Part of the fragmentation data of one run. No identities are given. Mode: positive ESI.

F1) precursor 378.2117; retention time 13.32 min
MZ, Intensity
97.065, 54
99.102, 52
115.073, 61
123.088, 33
141.148, 51
157.113, 45
248.167, 37
318.201, 36
360.284, 100
361.295, 57

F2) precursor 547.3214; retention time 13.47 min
MZ, Intensity
135.132, 14
219.277, 15
237.211, 76
293.257, 10
311.279, 100
339.279, 46
417.186, 18
528.472, 11
529.399, 70
530.338, 31

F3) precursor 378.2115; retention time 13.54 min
MZ, Intensity
99.124, 42
101.073, 22
111.099, 21
113.155, 34
123.148, 17
141.090, 31
157.072, 24
248.207, 28
360.297, 100
361.306, 54

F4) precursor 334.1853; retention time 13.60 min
MZ, Intensity
97.133, 32
109.107, 20
113.070, 27
123.142, 20
157.148, 24
171.135, 28
274.248, 20
299.183, 22
316.350, 96
317.240, 100

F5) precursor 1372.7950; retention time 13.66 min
MZ, Intensity
518.591, 4
536.505, 14
698.570, 20
716.658, 6
819.357, 7
860.631, 9
1063.875, 5
1151.867, 17
1169.667, 6
1354.860, 100

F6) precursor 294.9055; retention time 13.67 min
MZ, Intensity
123.138, 10
137.058, 9
149.110, 8
181.067, 8
235.108, 11
237.133, 10
249.236, 11
259.266, 12
276.311, 17
277.085, 100

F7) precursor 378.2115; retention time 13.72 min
MZ, Intensity
97.075, 49
99.097, 80
101.058, 31
113.029, 39
115.131, 61
157.039, 49
248.158, 51
318.114, 31
360.234, 100
361.210, 57

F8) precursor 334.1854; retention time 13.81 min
MZ, Intensity
97.110, 27
101.141, 21
113.123, 19
115.145, 20
149.173, 16
169.187, 19
171.139, 23
299.161, 18
316.291, 67
317.231, 100

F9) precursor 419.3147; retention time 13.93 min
MZ, Intensity
97.064, 6
99.044, 6
109.101, 10
123.081, 9
123.117, 6
149.023, 100
167.034, 5
331.302, 5
401.330, 7
419.309, 78

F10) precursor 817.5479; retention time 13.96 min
MZ, Intensity
219.176, 36
499.251, 25
643.583, 28
647.552, 27
687.531, 82
729.404, 33
757.702, 32
759.506, 36
799.651, 100
800.782, 66

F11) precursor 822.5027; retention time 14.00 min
MZ, Intensity
325.133, 9
368.125, 31
382.104, 10
386.157, 16
586.353, 100
588.428, 5
604.384, 51
763.587, 5
766.520, 39
804.637, 6

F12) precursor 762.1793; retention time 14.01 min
MZ, Intensity
141.813, 6
182.052, 7
184.073, 100
250.717, 7
261.046, 6
283.032, 7
310.805, 7
401.354, 7
629.104, 6
637.480, 12

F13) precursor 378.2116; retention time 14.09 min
MZ, Intensity
98.969, 69
101.065, 42
111.086, 36
113.107, 42
115.121, 58
123.057, 36
157.052, 41
248.153, 64
360.341, 100
361.166, 67

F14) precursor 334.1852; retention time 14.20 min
MZ, Intensity
99.097, 23
101.014, 47
109.093, 23
115.109, 40
157.139, 25
167.166, 21
169.190, 46
171.156, 48
316.249, 86
317.204, 100

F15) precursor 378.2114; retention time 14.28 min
MZ, Intensity
97.119, 46
99.088, 60
113.133, 37
115.027, 63
141.170, 28
157.086, 45
248.156, 58
318.190, 27
360.328, 100
361.261, 67

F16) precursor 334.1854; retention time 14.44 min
MZ, Intensity
97.129, 29
111.065, 17
113.091, 20
115.094, 28
157.181, 20
169.079, 37
171.009, 35
299.139, 21
316.223, 59
317.264, 100

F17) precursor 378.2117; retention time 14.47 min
MZ, Intensity
97.103, 28
99.103, 50
101.116, 33
115.009, 40
123.112, 40
157.133, 30
248.154, 37
318.020, 32
360.366, 100
361.266, 55

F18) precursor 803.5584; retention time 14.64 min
MZ, Intensity
145.095, 4
184.074, 9
219.174, 100
220.178, 69
221.180, 19
395.456, 4
449.982, 4
540.960, 4
698.955, 4
716.439, 6

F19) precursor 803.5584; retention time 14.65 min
MZ, Intensity
203.115, 7
204.155, 3
219.213, 100
220.202, 75
221.187, 16
729.389, 3
730.437, 11
784.602, 5
785.594, 12
786.534, 43

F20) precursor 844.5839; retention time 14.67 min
MZ, Intensity
502.405, 59
644.297, 37
645.618, 52
713.588, 45
714.466, 38
724.628, 82
784.681, 61
785.534, 76
786.584, 55
826.623, 100

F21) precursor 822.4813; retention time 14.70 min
MZ, Intensity
386.211, 13
518.405, 7
549.530, 7
604.406, 100
735.653, 6
762.582, 15
763.606, 13
766.568, 15
803.791, 6
804.622, 8

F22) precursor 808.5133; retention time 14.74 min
MZ, Intensity
219.166, 1
241.161, 8
242.187, 4
370.210, 48
371.178, 31
372.201, 4
588.440, 41
589.369, 100
590.326, 18

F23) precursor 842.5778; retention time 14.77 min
MZ, Intensity
204.085, 97
640.423, 59
655.651, 47
667.232, 54
669.706, 55
686.923, 100
709.471, 74
726.581, 65
782.619, 54
792.673, 78

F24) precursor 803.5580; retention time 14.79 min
MZ, Intensity
184.073, 19
219.174, 100
220.178, 77
221.181, 20
420.419, 3
672.991, 4
673.230, 4
715.429, 5
716.429, 20
720.948, 3

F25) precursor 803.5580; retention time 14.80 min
MZ, Intensity
203.146, 7
219.160, 100
220.170, 79
221.161, 18
715.540, 8
716.518, 4
729.746, 5
730.499, 10
784.956, 6
786.349, 55

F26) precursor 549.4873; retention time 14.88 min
MZ, Intensity
123.065, 9
135.082, 10
137.075, 7
219.166, 12
237.219, 61
239.178, 38
293.182, 9
475.408, 9
531.451, 10
549.483, 100

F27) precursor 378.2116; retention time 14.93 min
MZ, Intensity
97.060, 52
99.123, 94
113.143, 59
123.089, 33
141.041, 30
157.050, 83
248.237, 55
343.131, 31
359.421, 27
361.306, 100

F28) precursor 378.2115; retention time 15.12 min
MZ, Intensity
99.129, 100
111.146, 54
115.037, 54
123.095, 28
141.132, 33
157.118, 32
248.185, 37
318.144, 29
360.255, 82
361.239, 85

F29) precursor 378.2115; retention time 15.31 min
MZ, Intensity
97.081, 73
99.071, 81
101.045, 51
111.064, 51
113.125, 56
141.114, 55
157.058, 49
248.104, 48
360.357, 100
361.166, 71

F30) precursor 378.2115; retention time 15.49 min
MZ, Intensity
98.991, 61
101.039, 28
113.072, 37
115.058, 40
123.147, 25
157.056, 50
248.113, 22
343.232, 22
360.233, 100
361.183, 48

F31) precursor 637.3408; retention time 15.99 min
MZ, Intensity
281.130, 4
311.141, 9
337.193, 6
367.204, 15
375.113, 6
385.214, 3
431.175, 37
449.132, 6
581.239, 4
637.347, 100

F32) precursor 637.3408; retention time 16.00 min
MZ, Intensity
311.125, 5
337.180, 4
353.185, 5
367.227, 13
375.099, 41
385.208, 5
431.185, 100
449.137, 4
581.268, 18
637.334, 48

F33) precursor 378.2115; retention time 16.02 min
MZ, Intensity
97.085, 41
99.036, 64
111.100, 35
113.029, 48
115.095, 43
141.170, 42
157.129, 44
248.231, 43
360.313, 100
361.220, 84

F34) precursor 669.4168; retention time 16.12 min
MZ, Intensity
308.192, 23
309.284, 26
539.486, 27
571.652, 23
581.433, 28
609.545, 27
611.478, 100
633.533, 20
651.530, 42
652.491, 19

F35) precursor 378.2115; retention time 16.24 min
MZ, Intensity
97.064, 44
99.033, 73
111.107, 56
113.141, 48
115.067, 61
141.003, 43
157.055, 48
248.207, 41
360.175, 100
361.249, 75

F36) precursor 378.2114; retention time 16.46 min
MZ, Intensity
99.113, 54
101.079, 29
113.132, 32
115.146, 51
123.093, 31
157.126, 32
248.219, 35
318.171, 25
360.303, 100
361.260, 55

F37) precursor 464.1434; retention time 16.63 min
MZ, Intensity
149.045, 25
223.065, 7
249.772, 6
341.025, 12
342.018, 12
343.016, 83
359.028, 15
360.028, 16
361.027, 100
431.088, 35

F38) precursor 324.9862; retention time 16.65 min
MZ, Intensity
123.111, 21
177.086, 12
247.163, 9
253.116, 11
265.141, 15
267.232, 35
279.056, 17
289.239, 41
306.238, 19
307.209, 100

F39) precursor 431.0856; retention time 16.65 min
MZ, Intensity
341.034, 20
342.025, 31
343.056, 100
359.055, 4
360.009, 6
360.999, 20

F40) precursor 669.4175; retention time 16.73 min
MZ, Intensity
237.111, 4
441.411, 6
481.474, 5
539.403, 8
545.558, 5
549.635, 14
571.562, 67
611.383, 100
651.719, 10
652.548, 6

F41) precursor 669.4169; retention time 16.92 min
MZ, Intensity
437.409, 7
543.460, 7
544.541, 45
545.603, 44
549.586, 10
571.524, 100
593.497, 8
609.401, 16
611.451, 36
651.568, 30

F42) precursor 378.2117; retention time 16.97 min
MZ, Intensity
99.130, 57
111.133, 47
113.083, 41
115.138, 50
123.073, 34
141.094, 25
157.115, 33
248.154, 47
360.338, 100
361.262, 59

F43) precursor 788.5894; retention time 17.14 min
MZ, Intensity
109.100, 13
184.074, 45
313.273, 13
314.280, 18
341.307, 25
342.309, 29
343.311, 15
367.195, 95
368.198, 86
603.528, 100

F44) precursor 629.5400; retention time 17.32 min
MZ, Intensity
203.168, 3
204.187, 2
269.218, 6
270.231, 6
339.341, 2
341.304, 91
342.293, 100
343.274, 17
344.254, 2
396.307, 2

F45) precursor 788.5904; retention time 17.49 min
MZ, Intensity
601.614, 1
603.551, 100
647.554, 16
730.604, 30

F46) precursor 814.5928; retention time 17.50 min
MZ, Intensity
341.349, 2
342.330, 2
627.642, 14
628.677, 37
629.605, 100
630.295, 2
715.608, 5
716.635, 3
755.570, 3
770.889, 1

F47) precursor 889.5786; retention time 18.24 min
MZ, Intensity
605.441, 5
629.618, 100
704.735, 5
744.624, 5
757.685, 4
758.654, 12
759.594, 4
804.717, 14
829.630, 4
871.826, 9

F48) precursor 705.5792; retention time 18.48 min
MZ, Intensity
125.000, 2
184.073, 100
185.077, 25
186.078, 11

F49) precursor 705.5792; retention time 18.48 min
MZ, Intensity
184.087, 100
185.089, 30
186.079, 12
686.655, 3
687.667, 12

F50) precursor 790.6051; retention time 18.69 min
MZ, Intensity
122.918, 4
125.001, 5
125.989, 4
144.076, 4
184.073, 100
418.354, 4
605.547, 5
636.072, 4
649.512, 5
733.699, 4

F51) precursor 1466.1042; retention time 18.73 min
MZ, Intensity
732.766, 81
733.623, 100
734.545, 29
746.686, 11
747.666, 14
748.645, 4
915.716, 4
916.743, 6
1406.129, 3
1407.232, 2

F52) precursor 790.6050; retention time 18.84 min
MZ, Intensity
129.959, 6
134.022, 6
184.073, 100
261.709, 7
339.743, 6
399.389, 6
426.426, 6
447.852, 8
474.373, 6
649.519, 18

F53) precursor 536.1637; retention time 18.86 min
MZ, Intensity
149.045, 57
221.085, 15
223.064, 12
281.051, 100
299.062, 90
326.966, 12
341.018, 16
344.977, 22
359.029, 16
415.037, 58

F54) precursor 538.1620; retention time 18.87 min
MZ, Intensity
149.045, 100
151.042, 29
281.051, 87
282.052, 49
283.049, 95
299.062, 83
300.062, 39
301.059, 88
346.974, 27
417.035, 97

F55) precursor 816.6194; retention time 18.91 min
MZ, Intensity
629.681, 13
630.706, 20
631.669, 100
632.364, 3
675.788, 1
757.638, 2
758.689, 7

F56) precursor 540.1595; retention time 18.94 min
MZ, Intensity
149.045, 62
151.042, 44
283.048, 100
284.049, 34
285.046, 36
301.059, 95
302.059, 32
303.057, 35
417.035, 29
419.033, 77

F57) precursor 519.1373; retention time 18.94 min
MZ, Intensity
147.066, 11
149.045, 61
221.085, 15
281.051, 100
299.062, 87
326.967, 15
341.017, 13
344.977, 31
359.030, 14
415.037, 25

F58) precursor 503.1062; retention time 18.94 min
MZ, Intensity
147.066, 18
149.045, 100
221.085, 23
281.051, 75
299.062, 69
326.966, 22
341.018, 18
344.977, 41
359.029, 18
415.037, 49

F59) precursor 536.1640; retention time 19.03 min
MZ, Intensity
149.045, 59
221.085, 14
223.064, 12
281.051, 100
299.062, 93
326.966, 11
341.018, 15
344.977, 22
359.029, 15
415.037, 56

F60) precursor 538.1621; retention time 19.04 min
MZ, Intensity
149.045, 100
151.041, 27
281.051, 88
282.051, 41
283.048, 90
299.062, 83
300.062, 38
301.059, 92
346.974, 30
417.035, 98

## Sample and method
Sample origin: Homo sapiens
Mass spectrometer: LTQ Orbitrap Velos
Study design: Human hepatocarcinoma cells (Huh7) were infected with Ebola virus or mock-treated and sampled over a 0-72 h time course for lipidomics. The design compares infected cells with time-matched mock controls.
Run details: treatment: mock infection (no virus); material: hepatocarcinoma cell line cells; time: 48 h; extract: chloroform/methanol lipid phase (MPLEx); method: lipidomics LC-MS/MS positive mode, LTQ Orbitrap Velos
Study: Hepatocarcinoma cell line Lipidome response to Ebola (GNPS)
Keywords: omics, lipidomics, Ebola
